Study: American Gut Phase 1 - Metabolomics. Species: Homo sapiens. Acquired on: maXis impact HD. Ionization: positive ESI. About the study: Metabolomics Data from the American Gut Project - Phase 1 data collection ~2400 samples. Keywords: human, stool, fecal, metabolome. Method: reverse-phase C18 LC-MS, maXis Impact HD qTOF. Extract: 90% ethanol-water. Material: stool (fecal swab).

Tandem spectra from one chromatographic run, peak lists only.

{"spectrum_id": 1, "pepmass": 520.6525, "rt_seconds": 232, "peak_mz": [133.0858, 89.0600, 177.1127, 155.0983, 124.0816, 80.0548, 221.1395, 199.1241, 168.1083, 131.0716, 265.1683, 146.0908, 87.0456, 210.1162, 175.0964, 117.0920, 518.2758, 132.0756], "ab": [100, 88, 62, 40, 36, 25, 24, 22, 18, 15, 9, 9, 9, 8, 7, 7, 6, 5]}

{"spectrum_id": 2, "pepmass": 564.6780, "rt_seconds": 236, "peak_mz": [133.0851, 89.0591, 177.1133, 221.1390, 155.0971, 146.0928, 199.1252, 124.0811, 102.0691, 80.0545, 111.0734, 188.1036, 87.0417, 562.3058, 265.1657, 309.1900, 164.1078, 243.1463], "ab": [100, 76, 48, 33, 28, 24, 20, 20, 16, 14, 12, 11, 10, 8, 8, 7, 7, 6]}

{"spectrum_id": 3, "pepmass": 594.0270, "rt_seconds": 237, "peak_mz": [133.0852, 177.1131, 102.0678, 89.0583, 199.1286, 155.0997, 210.1176, 124.0805, 178.1146, 221.1367, 168.1096, 80.0551, 117.0904, 164.1081, 146.0902, 131.0683, 166.0896, 592.3421], "ab": [100, 56, 35, 32, 30, 23, 17, 17, 16, 15, 15, 13, 12, 12, 11, 11, 9, 9]}

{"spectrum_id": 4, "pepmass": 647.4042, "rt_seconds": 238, "peak_mz": [215.1290, 647.3962, 133.0848, 629.3682, 89.0593, 216.1291, 303.1811, 611.3633, 125.0989, 630.3811, 259.1482, 304.1840, 177.1131, 347.2097, 197.1158, 523.3113, 613.3702, 175.0932], "ab": [100, 25, 15, 15, 14, 14, 10, 9, 8, 7, 7, 6, 6, 6, 5, 5, 5, 5]}

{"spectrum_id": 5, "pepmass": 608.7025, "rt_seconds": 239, "peak_mz": [133.0854, 89.0597, 177.1121, 155.0985, 221.1357, 87.0428, 124.0822, 102.0670, 265.1666, 607.0107, 168.1072, 178.1139, 103.0377, 219.1250, 115.0767, 232.1325, 266.1678, 397.2523], "ab": [100, 78, 65, 47, 44, 34, 30, 29, 19, 16, 15, 14, 13, 13, 13, 13, 12, 11]}

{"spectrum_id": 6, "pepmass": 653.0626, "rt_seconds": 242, "peak_mz": [133.0849, 89.0604, 124.0801, 177.1114, 232.1252, 80.0539, 221.1394, 460.2796, 155.1019, 144.0790, 651.3506, 131.0779, 217.1024, 651.0574, 305.1565, 309.1955, 257.0750, 219.1362], "ab": [100, 95, 32, 31, 27, 27, 27, 18, 16, 16, 15, 14, 14, 14, 12, 11, 11, 11]}

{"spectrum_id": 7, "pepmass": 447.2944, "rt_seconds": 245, "peak_mz": [447.2930, 428.3158, 429.3227, 271.2032, 430.3160, 427.2995, 445.2346, 444.3236, 233.0659, 429.2638, 431.3369, 237.0763, 327.2841, 336.0874, 185.0966, 269.1709, 175.1200, 128.0723], "ab": [100, 62, 25, 4, 3, 3, 3, 3, 2, 2, 2, 2, 2, 2, 2, 2, 2, 2]}

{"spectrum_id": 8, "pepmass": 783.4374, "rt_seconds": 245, "peak_mz": [783.4398, 779.4886, 780.4971, 215.1273, 133.0848, 759.0889, 533.2876, 498.0959, 147.0756, 729.8367, 469.3337, 723.8758, 133.9702, 230.0264, 275.1345, 203.0630, 81.0323, 145.0646], "ab": [100, 20, 12, 9, 7, 6, 5, 5, 5, 4, 4, 4, 4, 4, 4, 4, 3, 3]}

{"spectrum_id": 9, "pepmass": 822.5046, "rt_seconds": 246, "peak_mz": [215.1273, 822.5120, 303.1800, 125.0942, 89.0609, 348.2175, 708.6526, 216.1294, 705.4456, 241.1487, 805.4927, 133.0835, 259.1536, 707.2893, 391.2364, 199.1105, 247.1492, 246.0875], "ab": [100, 51, 16, 10, 10, 9, 9, 8, 7, 7, 7, 7, 7, 7, 7, 6, 6, 6]}

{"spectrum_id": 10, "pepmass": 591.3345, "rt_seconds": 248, "peak_mz": [591.3355, 177.1126, 221.1371, 89.0604, 133.0841, 102.0689, 210.1141, 134.0916, 589.5828, 466.2326, 265.1583, 124.0801, 588.8256, 470.2679, 589.3337, 254.1373, 232.1394, 144.0783], "ab": [100, 28, 25, 24, 19, 10, 9, 8, 7, 7, 6, 6, 6, 5, 5, 5, 5, 5]}

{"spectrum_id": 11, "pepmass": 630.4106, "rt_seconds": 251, "peak_mz": [199.1318, 630.4014, 133.0857, 89.0603, 221.1405, 177.1128, 87.0428, 155.0977, 595.3663, 200.1342, 188.1014, 323.0997, 327.1465, 627.6835, 608.3312, 80.0545, 265.1657, 353.2516], "ab": [100, 40, 25, 21, 20, 16, 15, 15, 14, 13, 12, 11, 10, 10, 10, 10, 9, 9]}

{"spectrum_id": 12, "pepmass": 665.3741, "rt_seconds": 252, "peak_mz": [665.3744, 133.0857, 177.1134, 309.1700, 149.0879, 533.9857, 638.3742, 663.7387, 662.0415, 247.1512, 405.1198, 637.7157, 639.9930, 451.1591, 158.0914, 287.1776, 554.2436, 654.0473], "ab": [100, 14, 10, 9, 8, 8, 8, 8, 7, 7, 7, 7, 7, 7, 6, 6, 6, 6]}

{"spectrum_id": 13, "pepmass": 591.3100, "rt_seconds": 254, "peak_mz": [591.3122, 466.2339, 299.1428, 125.0982, 133.0838, 464.2144, 467.2425, 353.2284, 199.1331, 468.2937, 567.5593, 588.8498, 571.2554, 89.0596, 275.1920, 332.1765, 347.1970, 567.3079], "ab": [100, 60, 27, 16, 15, 13, 13, 12, 12, 10, 9, 9, 8, 8, 8, 8, 7, 7]}

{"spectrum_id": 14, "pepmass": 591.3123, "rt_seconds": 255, "peak_mz": [466.2364, 591.3204, 299.1390, 589.3052, 300.1376, 467.2344, 588.2949, 406.2097, 166.0907, 133.0912, 465.2240, 502.2430, 89.0620, 346.1930, 169.1043, 223.1358, 407.2090, 533.0864], "ab": [100, 92, 54, 30, 28, 28, 19, 15, 15, 13, 13, 13, 13, 13, 12, 12, 12, 12]}

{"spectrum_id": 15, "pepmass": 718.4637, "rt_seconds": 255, "peak_mz": [199.1342, 718.4605, 89.0582, 684.4191, 133.0829, 79.0556, 200.1364, 263.1485, 241.1413, 423.2345, 203.9843, 399.1640, 494.1447, 211.1353, 685.3029, 352.6646, 601.0729, 193.1221], "ab": [100, 59, 21, 18, 15, 14, 14, 13, 13, 13, 12, 11, 11, 11, 11, 10, 10, 10]}

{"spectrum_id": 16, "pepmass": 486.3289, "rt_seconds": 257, "peak_mz": [143.1057, 469.2980, 177.1104, 89.0611, 133.0853, 379.2635, 144.1045, 175.1118, 483.3919, 443.7634, 326.1634, 432.9773, 173.0976, 361.1715, 415.0693, 238.0833, 414.4781, 87.0456], "ab": [100, 20, 16, 15, 14, 13, 11, 11, 11, 11, 10, 9, 9, 9, 9, 9, 9, 8]}

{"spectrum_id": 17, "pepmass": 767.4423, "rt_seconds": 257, "peak_mz": [767.4460, 371.1389, 437.2163, 738.7318, 479.2760, 110.0674, 764.4856, 305.1624, 661.2653, 700.5076, 764.4492, 671.2812, 123.0795, 126.0682, 669.4179, 733.8967, 161.1184, 230.0588], "ab": [100, 10, 10, 10, 8, 8, 8, 7, 7, 7, 7, 7, 7, 7, 7, 7, 7, 6]}

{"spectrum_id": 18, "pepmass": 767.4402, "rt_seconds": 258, "peak_mz": [767.4482, 763.4765, 595.3251, 671.2791, 133.0844, 280.1168, 377.2223, 483.1227, 177.1143, 200.1351, 551.0522, 235.1036, 630.5931, 125.0588, 163.1483, 199.1375, 438.1726, 253.0855], "ab": [100, 13, 12, 12, 10, 10, 9, 9, 8, 8, 8, 8, 8, 7, 7, 7, 7, 7]}

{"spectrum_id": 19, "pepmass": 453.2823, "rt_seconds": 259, "peak_mz": [453.2791, 451.2663, 173.1239, 356.0606, 119.0891, 362.8682, 271.1332, 157.0612, 395.1835, 223.1362, 324.2271, 262.1580, 374.8743, 135.1151, 193.1262, 221.1451, 327.1318, 329.9618], "ab": [100, 17, 9, 9, 8, 8, 8, 8, 8, 7, 7, 7, 7, 7, 7, 7, 6, 6]}

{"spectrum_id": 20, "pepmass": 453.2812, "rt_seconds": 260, "peak_mz": [453.2811, 393.2559, 87.0432, 275.1379, 124.0816, 199.1409, 213.1568, 227.1456, 435.1845, 217.0300, 296.0375, 380.9503, 323.2299, 392.1766, 433.0524, 144.1024, 229.1499, 357.2014], "ab": [100, 9, 8, 7, 6, 6, 5, 5, 5, 5, 4, 4, 4, 4, 4, 4, 4, 4]}

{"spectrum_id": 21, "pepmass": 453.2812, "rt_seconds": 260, "peak_mz": [453.2818, 133.0869, 393.2650, 375.2474, 145.0939, 335.1507, 171.1277, 274.1380, 275.1262, 451.2708, 224.0987, 175.1149, 417.2355, 180.1062, 412.9963, 435.2846, 446.1417, 95.0510], "ab": [100, 9, 8, 7, 7, 6, 6, 5, 5, 5, 5, 5, 4, 4, 4, 4, 4, 4]}

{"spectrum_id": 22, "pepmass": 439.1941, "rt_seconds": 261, "peak_mz": [439.1967, 377.1574, 319.1530, 243.1415, 131.0861, 157.0693, 351.1994, 437.1842, 159.1126, 143.1102, 367.2334, 379.1756, 318.8427, 380.1797, 231.1071, 146.1030, 424.2752, 166.0291], "ab": [100, 16, 13, 11, 10, 9, 9, 9, 9, 8, 8, 8, 8, 8, 8, 7, 7, 7]}

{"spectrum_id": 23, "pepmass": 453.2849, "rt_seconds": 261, "peak_mz": [453.2826, 393.2642, 199.1270, 97.1017, 178.9113, 391.2021, 126.1010, 191.1294, 351.2474, 302.8878, 443.2295, 109.0639, 183.1172, 169.1193, 227.1198, 131.0674, 193.1199, 313.1544], "ab": [100, 9, 8, 6, 5, 5, 5, 5, 5, 5, 5, 5, 5, 4, 4, 4, 4, 4]}

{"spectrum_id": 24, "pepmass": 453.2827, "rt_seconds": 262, "peak_mz": [453.2814, 321.1357, 218.0947, 223.1060, 374.6660, 236.9483, 409.7957, 199.1266, 182.0654, 235.0971, 375.2535, 395.1733, 254.9050, 394.1468, 309.1903, 371.1196, 155.0718, 175.1445], "ab": [100, 8, 6, 6, 6, 6, 6, 5, 5, 5, 5, 5, 4, 4, 4, 4, 4, 4]}

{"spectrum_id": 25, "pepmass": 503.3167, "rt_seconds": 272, "peak_mz": [503.3174, 173.0924, 105.1428, 501.2956, 135.1183, 143.0867, 192.1076, 115.0251, 158.1064, 269.0123, 481.2665, 250.1494, 115.0711, 117.0904, 159.1569, 455.2215, 479.6562, 95.0570], "ab": [100, 17, 14, 14, 13, 12, 12, 11, 11, 10, 10, 9, 8, 8, 8, 8, 8, 8]}

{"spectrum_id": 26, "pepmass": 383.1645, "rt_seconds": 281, "peak_mz": [381.1906, 383.1686, 321.1648, 323.1453, 121.1010, 322.1692, 161.1352, 233.1590, 102.0186, 261.1415, 93.0721, 247.9323, 361.0280, 303.1215, 365.2481, 110.1071, 118.0490, 247.1662], "ab": [100, 77, 20, 14, 11, 7, 6, 5, 4, 4, 4, 4, 3, 3, 3, 3, 3, 3]}

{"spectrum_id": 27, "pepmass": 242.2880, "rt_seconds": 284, "peak_mz": [142.1600, 207.9529, 103.0067, 223.1242, 223.0127, 121.1027, 187.2200, 169.0998, 150.0644, 160.9447, 140.1337, 223.1630, 99.0449, 219.1916], "ab": [100, 89, 72, 64, 51, 49, 45, 43, 42, 42, 38, 36, 32, 30]}

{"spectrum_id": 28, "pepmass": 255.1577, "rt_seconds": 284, "peak_mz": [255.1546, 245.1092, 177.1164, 201.8672, 237.1492, 239.1593, 151.1160, 208.9550, 245.1499, 149.0604, 214.9535, 229.0359, 237.1243], "ab": [100, 12, 12, 12, 11, 10, 9, 9, 9, 8, 8, 8, 8]}

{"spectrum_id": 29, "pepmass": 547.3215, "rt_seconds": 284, "peak_mz": [547.3290, 422.2460, 255.1504, 545.3326, 545.3120, 378.2421, 115.0722, 423.2387, 133.0867, 319.1660, 249.1461, 217.1027, 544.2816, 238.1449, 299.1384, 305.1368, 348.9932, 119.0826], "ab": [100, 87, 36, 29, 26, 17, 15, 14, 12, 12, 11, 11, 10, 10, 10, 9, 9, 9]}

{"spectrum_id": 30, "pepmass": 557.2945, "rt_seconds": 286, "peak_mz": [557.2972, 131.0727, 117.0918, 541.4025, 435.1630, 555.2418, 542.3970, 243.1509, 123.1141, 259.1376, 159.1114, 281.0217, 555.1798, 309.2303, 521.3536, 554.2620, 177.1123, 459.8635], "ab": [100, 22, 16, 16, 13, 12, 10, 10, 9, 9, 9, 9, 9, 9, 9, 9, 9, 8]}

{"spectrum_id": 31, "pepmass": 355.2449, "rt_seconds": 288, "peak_mz": [355.2489, 267.1663, 271.1397, 353.1970, 185.0572, 97.0605, 171.1165, 95.0884, 121.0629, 127.1135, 295.0114, 251.0741, 305.0927, 133.1014, 257.1229, 293.2265], "ab": [100, 7, 7, 7, 7, 6, 6, 6, 5, 5, 5, 5, 5, 5, 4, 4]}

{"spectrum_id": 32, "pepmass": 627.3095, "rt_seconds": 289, "peak_mz": [624.0355, 345.1826, 595.3513, 241.1806, 89.0588, 625.0352, 346.1842, 470.2577, 625.2361, 596.3348, 471.2589, 542.0190, 623.0370, 287.9597, 353.0826, 468.2393, 459.1240, 425.1097], "ab": [100, 36, 34, 31, 31, 26, 26, 19, 19, 18, 16, 16, 16, 15, 13, 13, 13, 12]}

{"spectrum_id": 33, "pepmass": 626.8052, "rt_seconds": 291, "peak_mz": [623.0317, 624.0372, 595.3438, 470.2767, 245.9350, 625.0370, 345.1744, 289.9380, 541.0025, 542.0176, 414.9810, 269.9397, 241.1767, 625.2385, 394.9602, 622.0259, 166.0848, 540.0109], "ab": [100, 52, 15, 13, 11, 10, 9, 9, 9, 9, 8, 8, 8, 7, 7, 7, 6, 6]}

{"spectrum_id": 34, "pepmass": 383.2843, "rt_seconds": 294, "peak_mz": [171.1380, 172.1431, 365.2557, 381.1857, 366.2569], "ab": [100, 15, 8, 4, 3]}

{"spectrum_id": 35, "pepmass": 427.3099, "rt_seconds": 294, "peak_mz": [171.1386, 409.2820, 172.1409, 410.2920, 89.0595], "ab": [100, 17, 9, 3, 3]}

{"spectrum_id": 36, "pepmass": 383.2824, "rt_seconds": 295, "peak_mz": [171.1378, 365.2542, 172.1404, 89.0608, 343.1309, 173.1429], "ab": [100, 11, 9, 2, 2, 2]}

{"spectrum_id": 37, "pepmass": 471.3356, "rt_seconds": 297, "peak_mz": [171.1380, 453.3046, 172.1405, 469.2038, 454.3088, 471.3373, 133.0869, 89.0597], "ab": [100, 17, 10, 5, 3, 3, 3, 2]}

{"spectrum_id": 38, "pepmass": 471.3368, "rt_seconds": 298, "peak_mz": [171.1381, 453.3054, 172.1395, 454.3101, 133.0857, 471.3351], "ab": [100, 13, 11, 5, 4, 4]}

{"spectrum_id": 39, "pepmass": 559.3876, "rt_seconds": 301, "peak_mz": [171.1383, 541.3558, 172.1417, 559.3892, 133.0856, 542.3612, 89.0599], "ab": [100, 13, 10, 10, 6, 5, 4]}

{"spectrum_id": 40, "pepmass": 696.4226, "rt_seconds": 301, "peak_mz": [696.4239, 171.1388, 551.3016, 172.1449, 89.0597], "ab": [100, 3, 2, 2, 2]}

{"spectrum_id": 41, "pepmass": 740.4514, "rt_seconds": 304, "peak_mz": [740.4493, 595.3202, 171.1385, 596.3358, 737.4919], "ab": [100, 4, 4, 3, 3]}

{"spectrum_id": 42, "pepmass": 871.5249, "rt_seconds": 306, "peak_mz": [871.5233, 199.1305, 869.5038, 867.5773, 868.5826, 173.1424, 727.4188, 721.4670, 749.4313, 440.9627, 663.8572, 764.4857, 261.1503, 683.4012, 825.4050, 195.1172, 754.5199, 788.2455], "ab": [100, 17, 12, 10, 10, 9, 8, 7, 7, 7, 7, 7, 6, 6, 6, 6, 6, 6]}

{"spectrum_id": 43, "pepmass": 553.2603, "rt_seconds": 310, "peak_mz": [553.2659, 145.1025, 495.2151, 435.1957, 493.2434, 433.2238, 173.1346, 473.2446, 117.0679, 87.0446, 551.3325, 171.1405, 91.0561, 119.0880, 367.1990, 253.1551, 221.0248, 373.2000], "ab": [100, 30, 23, 22, 21, 20, 16, 15, 15, 12, 12, 11, 11, 10, 10, 9, 8, 8]}

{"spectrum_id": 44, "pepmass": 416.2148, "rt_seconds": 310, "peak_mz": [119.0852, 135.0802, 120.0883, 281.1392, 133.0638, 416.2202, 136.0839], "ab": [100, 12, 10, 3, 3, 3, 3]}

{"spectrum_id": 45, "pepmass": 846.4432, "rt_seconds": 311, "peak_mz": [415.2117, 119.0853, 135.0797, 437.1921, 416.2165, 432.2415, 281.1390, 433.2426, 147.0646, 438.1971, 120.0892, 282.1416, 417.2221, 553.2587, 215.1288, 136.0836, 191.1093, 245.1165], "ab": [100, 81, 45, 33, 28, 28, 15, 11, 6, 5, 5, 4, 4, 3, 3, 3, 3, 2]}

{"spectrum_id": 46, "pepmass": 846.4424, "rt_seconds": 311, "peak_mz": [415.2116, 119.0853, 437.1928, 135.0799, 416.2165, 432.2363, 281.1385, 120.0887, 433.2375, 438.1949, 129.0532, 147.0637, 136.0825, 417.2238, 282.1469, 295.1208, 397.2021], "ab": [100, 72, 41, 35, 34, 33, 19, 8, 8, 6, 6, 5, 4, 3, 2, 2, 2]}

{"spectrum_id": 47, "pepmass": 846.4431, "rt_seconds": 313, "peak_mz": [415.2120, 119.0856, 437.1946, 432.2382, 135.0813, 416.2145, 281.1368, 120.0900, 147.0665, 433.2442, 438.1982, 282.1409, 129.0536, 417.2180, 133.0608, 295.1175, 415.1603], "ab": [100, 65, 37, 34, 32, 30, 13, 10, 7, 7, 4, 4, 3, 3, 3, 2, 2]}

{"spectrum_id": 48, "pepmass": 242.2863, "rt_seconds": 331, "peak_mz": [242.2829, 85.0999, 141.1639, 183.1715, 238.9406, 207.9677, 224.1292, 184.2013, 160.9354], "ab": [100, 11, 7, 7, 6, 6, 5, 5, 4]}

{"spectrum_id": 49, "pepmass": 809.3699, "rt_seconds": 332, "peak_mz": [809.3618, 89.0602, 251.1795, 311.2015, 750.3569, 709.8058, 749.3418, 80.0553, 451.2340, 732.3488, 807.4577, 133.1033, 145.8104, 470.9758, 411.9840, 166.0820, 319.2130, 168.0886], "ab": [100, 15, 15, 14, 14, 14, 13, 12, 12, 11, 11, 11, 11, 11, 10, 10, 10, 9]}

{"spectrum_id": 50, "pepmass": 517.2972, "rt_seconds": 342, "peak_mz": [517.2987, 459.2956, 472.1796, 184.0744, 454.1705, 89.0645, 201.1765, 468.3030, 133.0985, 185.0718, 259.1979, 466.3123, 502.6516, 86.0577, 102.0686, 337.2437, 99.1171, 226.9450], "ab": [100, 5, 4, 4, 3, 3, 3, 3, 3, 3, 3, 3, 3, 3, 3, 3, 3, 2]}

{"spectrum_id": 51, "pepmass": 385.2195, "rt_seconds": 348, "peak_mz": [385.2194, 360.2261, 361.2356, 109.1019, 203.1395, 298.2185, 265.2152, 175.1045, 121.0989, 98.0606, 358.2707, 366.2528, 357.1927, 117.0915, 178.0968, 271.2422, 366.2953, 219.1250], "ab": [100, 5, 4, 4, 3, 3, 3, 3, 3, 3, 3, 3, 2, 2, 2, 2, 2, 2]}

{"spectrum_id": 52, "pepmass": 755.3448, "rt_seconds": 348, "peak_mz": [755.3492, 753.3614, 695.3233, 693.3423, 753.4937, 633.3202, 751.3976, 143.0886, 752.3578, 169.1028, 253.1962, 575.3101, 574.2963, 210.1196, 243.0667, 145.0982, 697.3248, 135.1149], "ab": [100, 60, 18, 17, 11, 11, 10, 9, 7, 7, 6, 6, 6, 6, 6, 5, 5, 5]}

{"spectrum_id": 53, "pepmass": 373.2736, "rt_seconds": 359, "peak_mz": [373.2771, 371.2411, 97.0619, 109.0629, 123.1138, 355.2598, 121.1073, 185.1427, 157.0292, 208.0931, 135.1130, 231.1706, 245.1889, 287.0365, 171.1173, 121.0628, 139.1084, 258.1928], "ab": [100, 58, 21, 20, 16, 15, 11, 10, 9, 9, 8, 8, 8, 8, 7, 6, 6, 6]}

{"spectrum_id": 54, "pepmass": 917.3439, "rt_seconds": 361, "peak_mz": [577.1330, 578.1404, 149.0236, 193.0498, 579.1429, 385.0942, 341.0654, 580.1393, 577.0472, 533.1072, 523.2938, 150.0269, 359.0804, 913.4278, 386.0901, 569.3212, 857.4088, 825.5609], "ab": [100, 39, 24, 14, 7, 6, 4, 4, 4, 4, 3, 3, 3, 3, 2, 2, 2, 2]}

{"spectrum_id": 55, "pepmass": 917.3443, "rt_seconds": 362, "peak_mz": [577.1339, 578.1384, 149.0241, 193.0506, 385.0926, 579.1393, 194.0548, 533.1022, 150.0259], "ab": [100, 29, 14, 12, 7, 7, 3, 2, 2]}

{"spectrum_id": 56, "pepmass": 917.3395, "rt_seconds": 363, "peak_mz": [577.1342, 578.1395, 193.0497, 149.0245, 579.1392, 385.0929, 533.1103, 386.0939], "ab": [100, 30, 17, 13, 8, 5, 3, 2]}

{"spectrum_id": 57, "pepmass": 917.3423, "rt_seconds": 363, "peak_mz": [577.1334, 578.1375, 149.0228, 193.0492, 579.1457, 385.0918, 533.1090, 219.0647, 194.0547, 150.0258], "ab": [100, 26, 21, 9, 9, 8, 3, 3, 2, 2]}

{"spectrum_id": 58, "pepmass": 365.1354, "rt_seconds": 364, "peak_mz": [365.1324, 270.0091, 125.0988, 280.2508, 347.3170, 209.1158, 337.0798, 171.0091, 162.0997, 89.0578, 288.0617, 113.0886, 329.2556, 305.2057, 328.1842], "ab": [100, 10, 9, 9, 8, 8, 7, 7, 6, 6, 6, 5, 5, 5, 5]}

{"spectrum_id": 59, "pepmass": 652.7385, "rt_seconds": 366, "peak_mz": [89.0588, 133.0852, 651.0756, 221.1369, 247.2079, 177.1075, 650.7481, 593.3383, 652.7401, 407.2030, 199.1294, 124.0815, 87.0460, 451.2167, 165.0924, 498.3039, 227.1975, 166.0911], "ab": [100, 76, 53, 49, 48, 47, 38, 34, 31, 27, 24, 21, 21, 21, 21, 21, 20, 20]}

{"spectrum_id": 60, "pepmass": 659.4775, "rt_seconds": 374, "peak_mz": [227.2007, 228.2039, 659.4771, 641.4474, 133.0854, 89.0601, 177.1118, 642.4499, 463.2517], "ab": [100, 15, 13, 10, 9, 7, 4, 4, 2]}

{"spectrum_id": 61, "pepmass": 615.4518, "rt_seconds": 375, "peak_mz": [227.2010, 228.2041, 615.4527, 597.4208, 89.0595, 133.0856, 598.4219, 177.1132], "ab": [100, 16, 11, 11, 7, 7, 4, 3]}

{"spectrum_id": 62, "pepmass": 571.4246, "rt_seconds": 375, "peak_mz": [227.2008, 228.2040, 553.3954, 571.4229, 133.0856, 554.3981, 89.0594, 177.1129], "ab": [100, 13, 13, 9, 5, 4, 4, 3]}

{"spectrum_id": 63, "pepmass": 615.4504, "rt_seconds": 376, "peak_mz": [227.2009, 615.4503, 597.4205, 228.2039, 133.0857, 598.4263, 89.0595, 177.1123], "ab": [100, 19, 16, 15, 8, 6, 6, 4]}

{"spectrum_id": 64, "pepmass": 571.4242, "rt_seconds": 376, "peak_mz": [227.2008, 228.2047, 553.3951, 571.4254, 133.0854, 554.3973, 89.0595, 177.1113], "ab": [100, 16, 13, 9, 5, 4, 4, 2]}

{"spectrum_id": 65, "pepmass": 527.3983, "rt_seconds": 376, "peak_mz": [227.2007, 228.2040, 509.3693, 527.3981, 510.3704, 89.0595, 133.0856, 177.1124], "ab": [100, 17, 14, 5, 5, 5, 4, 3]}

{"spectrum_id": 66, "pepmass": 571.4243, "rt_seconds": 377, "peak_mz": [227.2007, 228.2037, 553.3940, 571.4254, 133.0859, 554.3985, 89.0596, 177.1115], "ab": [100, 16, 14, 9, 5, 5, 4, 2]}

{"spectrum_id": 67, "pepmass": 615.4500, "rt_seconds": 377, "peak_mz": [227.2006, 228.2044, 615.4510, 597.4208, 133.0852, 89.0594, 598.4247, 177.1120], "ab": [100, 15, 12, 11, 5, 5, 3, 3]}

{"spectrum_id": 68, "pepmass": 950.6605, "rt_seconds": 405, "peak_mz": [255.2310, 950.6606, 89.0584, 256.2346, 133.0865, 177.1115, 221.1387, 257.2325, 187.1497, 948.5305, 883.8664, 947.6512, 271.1502, 143.0858, 835.4421, 653.5511, 727.3813, 933.6436], "ab": [100, 28, 16, 16, 11, 9, 6, 5, 5, 4, 4, 3, 3, 3, 3, 3, 3, 3]}

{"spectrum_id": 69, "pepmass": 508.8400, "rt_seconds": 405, "peak_mz": [255.2318, 507.2950, 227.1996, 256.2346, 89.0606, 447.2671, 508.8359, 506.3082, 500.3282, 387.2468, 133.0840, 177.1136, 210.1195, 395.2337, 265.1611, 171.1403, 131.0745, 228.2053], "ab": [100, 34, 25, 24, 16, 12, 9, 9, 7, 6, 6, 6, 6, 5, 5, 5, 5, 4]}

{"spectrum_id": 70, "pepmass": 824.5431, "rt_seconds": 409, "peak_mz": [824.5426, 255.2333, 256.2346, 595.3322, 821.5997, 257.2391, 820.5875], "ab": [100, 3, 3, 2, 2, 2, 1]}

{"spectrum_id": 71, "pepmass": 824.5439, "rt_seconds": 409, "peak_mz": [824.5416, 255.2308, 256.2362, 820.5914, 595.3312, 821.5954], "ab": [100, 4, 3, 3, 2, 2]}

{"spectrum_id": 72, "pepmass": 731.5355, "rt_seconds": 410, "peak_mz": [255.2321, 731.5346, 256.2356, 713.5043, 133.0857, 89.0597, 714.5083, 177.1109], "ab": [100, 26, 16, 11, 7, 5, 4, 3]}

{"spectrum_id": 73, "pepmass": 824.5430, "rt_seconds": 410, "peak_mz": [824.5421, 255.2312, 595.3322, 256.2326, 821.5887, 257.2361, 821.5184, 133.0878], "ab": [100, 4, 2, 2, 2, 1, 1, 1]}

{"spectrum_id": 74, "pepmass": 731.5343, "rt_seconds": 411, "peak_mz": [255.2321, 731.5352, 256.2355, 713.5051, 133.0858, 89.0600, 714.5057, 177.1118], "ab": [100, 28, 21, 11, 6, 6, 3, 3]}
